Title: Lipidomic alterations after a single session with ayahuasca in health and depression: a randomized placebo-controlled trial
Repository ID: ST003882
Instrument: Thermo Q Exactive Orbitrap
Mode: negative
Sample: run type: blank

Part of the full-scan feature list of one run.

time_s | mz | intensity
117 | 122.0247 | 8.0e4
117 | 146.9707 | 1.3e5
117 | 116.9345 | 7.0e4
118 | 172.1060 | 7.9e4
118 | 371.1702 | 6.9e4
118 | 231.1752 | 6.9e4
118 | 203.0560 | 6.5e4
119 | 319.0336 | 6.9e4
120 | 125.9000 | 8.9e4
120 | 217.1080 | 8.4e4
123 | 247.1702 | 7.4e4
123 | 131.0349 | 6.7e4
124 | 467.3120 | 1.8e5
124 | 279.9179 | 1.2e5
124 | 452.2941 | 6.9e4
125 | 194.9057 | 7.0e4
125 | 259.1551 | 7.0e4
125 | 415.2336 | 7.0e4
125 | 801.4758 | 3.1e5
125 | 175.0975 | 8.6e4
125 | 392.8507 | 7.5e4
126 | 146.9599 | 1.3e5
126 | 267.2330 | 6.8e4
126 | 371.1702 | 6.6e4
127 | 144.0277 | 1.1e5
128 | 337.2361 | 7.2e4
129 | 243.1600 | 7.4e4
130 | 470.8278 | 9.5e4
130 | 290.8834 | 7.4e4
131 | 172.9499 | 9.3e4
131 | 172.9655 | 9.4e4
134 | 141.0629 | 1.3e5
136 | 401.2178 | 9.0e4
136 | 229.1078 | 6.7e4
137 | 357.9745 | 7.5e4
139 | 146.9595 | 1.1e5
139 | 351.2206 | 6.7e4
141 | 125.8998 | 8.8e4
142 | 416.8838 | 6.9e4
143 | 410.1620 | 7.2e4
144 | 169.9359 | 7.2e4
145 | 146.9718 | 1.5e5
146 | 140.9737 | 1.2e5
146 | 376.9436 | 7.1e4
146 | 225.1495 | 6.5e4
147 | 146.9598 | 1.3e5
148 | 139.0231 | 6.6e4
151 | 172.9654 | 8.6e4
151 | 125.8999 | 7.9e4
152 | 245.1030 | 6.7e4
153 | 225.1131 | 6.5e4
154 | 279.9182 | 1.3e5
154 | 475.8532 | 6.9e4
154 | 141.0113 | 2.9e5
155 | 172.9656 | 9.6e4
155 | 306.0264 | 7.5e4
156 | 293.8910 | 4.2e5
156 | 312.8987 | 2.9e5
156 | 352.8569 | 8.8e4
156 | 415.2336 | 6.8e4
157 | 456.8431 | 6.8e4
158 | 573.8049 | 6.8e4
159 | 235.9208 | 8.5e4
160 | 141.0117 | 3.0e5
160 | 146.9600 | 1.4e5
160 | 172.9501 | 9.2e4
160 | 147.9701 | 6.5e4
161 | 140.9719 | 1.5e5
161 | 141.0630 | 8.6e4
162 | 213.1132 | 7.1e4
163 | 128.0045 | 7.6e4
163 | 131.0349 | 6.6e4
163 | 146.9718 | 1.5e5
163 | 125.9001 | 9.1e4
163 | 117.0193 | 8.7e4
164 | 274.8793 | 8.4e4
165 | 327.1806 | 9.0e4
165 | 146.9179 | 7.7e4
165 | 227.0924 | 6.7e4
165 | 139.0765 | 6.7e4
166 | 205.1597 | 2.7e5
166 | 172.9499 | 7.6e4
166 | 394.9027 | 7.2e4
166 | 122.0248 | 6.8e4
167 | 431.3008 | 9.4e4
168 | 350.8500 | 7.1e4
168 | 298.1563 | 6.8e4
169 | 142.9750 | 6.8e4
169 | 375.2021 | 6.5e4
169 | 375.1658 | 7.0e4
169 | 310.9564 | 7.0e4
171 | 146.9597 | 1.3e5
172 | 357.1917 | 6.7e4
173 | 329.1605 | 7.9e4
174 | 294.8881 | 2.8e5
174 | 372.8650 | 1.8e5
174 | 267.2329 | 8.2e4
174 | 294.9424 | 7.4e4
175 | 141.0114 | 2.7e5
176 | 431.8348 | 9.4e4
